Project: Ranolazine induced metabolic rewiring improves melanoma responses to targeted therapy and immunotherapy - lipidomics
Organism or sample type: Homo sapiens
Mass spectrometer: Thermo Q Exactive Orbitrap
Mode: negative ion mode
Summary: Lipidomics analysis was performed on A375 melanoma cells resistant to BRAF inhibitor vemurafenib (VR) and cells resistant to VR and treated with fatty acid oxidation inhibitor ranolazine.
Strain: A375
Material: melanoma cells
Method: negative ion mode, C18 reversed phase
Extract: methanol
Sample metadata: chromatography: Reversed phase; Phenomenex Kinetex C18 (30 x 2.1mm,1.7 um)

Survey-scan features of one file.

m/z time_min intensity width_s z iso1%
1194.8098 3.45 4.5e5 6 - -
609.5586 3.45 4.5e5 3 1 47
563.5518 3.45 3.8e5 3 - -
854.6737 3.45 3.4e5 7 1 54
647.5851 3.45 2.6e5 3 - -
868.6892 3.47 3.9e6 4 1 52
842.6734 3.47 2.5e6 5 - -
772.5865 3.47 1.3e6 7 1 46
798.6027 3.47 7.7e5 6 1 62
845.6472 3.47 6.7e5 2 - -
808.6674 3.47 6.4e5 4 1 51
729.5908 3.47 5.1e5 3 - -
782.6516 3.47 4.6e5 6 1 55
900.6710 3.47 4.1e5 6 1 61
844.6445 3.47 3.8e5 4 - -
844.6800 3.47 3.0e5 6 - -
705.6763 3.47 1.6e5 7 - -
627.5212 3.48 3.2e6 4 1 40
1032.7574 3.48 6.7e5 4 1 60
859.6945 3.48 6.5e5 7 1 54
972.7356 3.48 3.3e5 8 - -
780.5899 3.48 2.8e5 9 1 49
493.4995 3.48 1.9e5 8 - -
1395.9347 3.48 1.8e5 3 - -
653.5370 3.49 1.5e6 5 1 42
652.5890 3.49 4.2e5 3 1 43
675.6668 3.49 2.7e5 7 1 50
859.6615 3.49 2.0e5 4 1 67
873.7089 3.50 2.8e6 4 1 51
704.6209 3.50 1.4e6 4 1 48
856.6891 3.50 9.9e5 6 1 53
678.6051 3.50 9.3e5 4 1 45
1397.9502 3.50 8.1e5 5 1 80
679.5527 3.50 6.7e5 4 1 37
756.5915 3.50 6.6e5 5 1 46
703.5515 3.50 4.8e5 4 1 56
707.5957 3.50 4.7e5 4 1 59
1371.9340 3.50 4.1e5 4 1 79
681.5808 3.50 4.0e5 3 1 43
876.6808 3.51 3.0e5 6 1 56
644.5986 3.51 2.0e5 4 - -
507.5149 3.51 1.8e5 10 1 38
782.6077 3.51 1.7e5 5 1 52
870.7050 3.52 6.4e6 4 1 56
651.6057 3.52 1.2e6 4 1 42
800.6185 3.52 1.2e6 5 1 52
810.6828 3.52 1.1e6 5 1 54
873.6766 3.52 1.0e6 3 1 47
1423.9663 3.52 7.4e5 5 1 90
846.6611 3.52 7.4e5 3 1 50
1449.9812 3.52 3.9e5 5 1 91
902.6865 3.52 3.9e5 5 1 59
928.7027 3.52 3.1e5 5 1 58
849.6643 3.52 2.5e5 7 1 35
654.5804 3.52 2.4e5 2 - -
695.5958 3.52 2.3e5 4 - -
1411.9667 3.52 2.2e5 4 1 82
1399.9649 3.54 1.4e6 4 1 78
692.6208 3.54 7.7e5 6 1 49
826.6343 3.54 4.8e5 5 1 58
1373.9475 3.54 3.3e5 5 1 79
757.6225 3.54 2.4e5 3 - -
952.7060 3.54 1.8e5 5 1 61
850.6338 3.54 1.8e5 4 1 55
655.5527 3.55 1.1e7 4 1 41
680.6206 3.55 2.9e6 4 1 45
1425.9814 3.55 2.4e6 4 1 80
1451.9971 3.55 1.4e6 4 1 87
641.5371 3.55 4.9e5 4 1 39
1413.9811 3.55 3.9e5 4 1 85
666.6054 3.55 3.2e5 6 1 40
631.5086 3.55 3.2e5 4 - -
706.6363 3.56 6.4e6 4 1 46
709.6110 3.56 1.6e6 3 1 45
683.5965 3.56 1.0e6 3 1 45
681.5681 3.56 8.9e5 3 1 39
646.6142 3.56 8.4e5 3 1 50
682.5922 3.56 4.8e5 4 - -
1375.9646 3.56 4.1e5 4 1 70
620.5984 3.56 4.1e5 3 1 39
1439.9970 3.56 3.3e5 4 1 95
617.4828 3.56 2.4e5 23 1 48
717.7137 3.56 2.2e5 6 1 64
884.7197 3.56 2.0e5 5 1 65
784.6231 3.56 1.9e5 3 1 47
690.6417 3.57 2.1e5 3 1 38
664.6262 3.57 1.7e5 4 - -
697.6114 3.58 3.3e5 4 1 46
694.6367 3.59 1.2e6 5 1 51
828.6501 3.59 1.2e6 5 1 53
1442.0110 3.59 3.0e5 5 1 81
1415.9951 3.59 2.8e5 6 1 79
720.6526 3.59 2.1e5 5 1 48
634.6143 3.59 2.0e5 3 - -
535.5465 3.59 1.9e5 8 - -
904.7028 3.59 1.9e5 5 1 60
1403.9962 3.60 1.8e6 4 1 80
1430.0089 3.60 1.2e6 6 1 72
930.7180 3.60 4.2e5 4 1 55
1377.9770 3.60 1.8e5 5 1 62
683.5840 3.61 1.0e7 3 1 45
1456.0239 3.61 6.7e5 5 1 75
669.5684 3.61 4.2e5 4 1 38
701.5952 3.61 4.0e5 22 1 51
659.5401 3.61 3.9e5 3 1 43
549.5622 3.61 1.9e5 6 1 44
641.5732 3.61 1.7e5 6 1 48
956.7343 3.61 1.6e5 5 1 61
708.6519 3.62 7.4e6 3 1 47
711.6270 3.62 2.0e6 4 1 48
648.6300 3.62 9.7e5 3 1 43
1418.0114 3.62 2.6e5 4 1 79
686.6017 3.62 2.4e5 4 1 51
759.7610 3.62 1.9e5 6 1 53
734.6682 3.62 1.8e5 3 1 55
1432.0241 3.63 5.3e5 5 1 65
692.6573 3.63 3.6e5 3 1 46
722.6680 3.64 2.2e5 4 1 47
863.6941 3.70 7.8e5 3 1 64
739.6474 3.72 2.1e5 3 1 52
230.1399 3.89 2.9e5 60 - -
140.0708 3.89 2.2e5 50 - -
166.0867 3.90 5.2e5 58 - -
154.0866 3.90 2.4e5 49 - -
315.1457 3.93 1.6e5 77 - -
215.0924 3.94 3.0e5 70 - -
329.1614 3.94 2.0e5 69 - -
146.9652 3.95 4.8e5 11 - -
435.2032 3.95 4.4e5 65 1 23
173.0450 3.95 3.5e5 57 - -
325.1851 3.95 2.8e5 60 1 19
245.1033 3.95 2.6e5 56 - -
311.1694 3.95 2.6e5 60 - -
273.1350 3.95 2.4e5 83 - -
184.0975 3.95 2.3e5 83 - -
241.1084 3.95 2.3e5 74 - -
299.1506 3.95 1.9e5 64 - -
317.1611 3.95 1.9e5 100 - -
271.1193 3.95 1.9e5 85 - -
239.0779 3.95 1.8e5 42 - -
257.1399 3.95 1.7e5 66 - -
265.1486 3.95 2.7e5 64 - -
283.1670 4.20 2.2e5 59 1 12
170.1180 4.20 2.0e5 55 - -
228.1606 4.20 1.9e5 46 - -
744.5563 4.34 3.0e5 4 1 44
742.5408 4.34 2.2e5 4 1 43
766.5418 4.34 1.6e5 4 1 40
818.5936 4.35 3.7e5 4 1 50
844.6091 4.35 2.0e5 5 1 51
197.8076 4.39 1.8e5 26 - -
287.9949 4.48 2.1e5 71 1 13
259.1190 4.71 1.8e5 105 1 13
209.9488 4.72 2.0e5 3 1 11
243.8995 4.72 1.9e5 4 - -
341.1095 4.73 1.7e5 4 1 11
217.0029 4.74 9.3e5 4 1 7
231.0874 4.74 2.3e5 10 - -
234.9759 4.74 2.2e5 4 - -
201.0252 4.74 2.2e5 3 1 11
158.9746 4.76 1.0e6 8 1 3
389.2912 4.84 1.5e6 9 1 23
417.3225 4.84 1.5e6 9 1 24
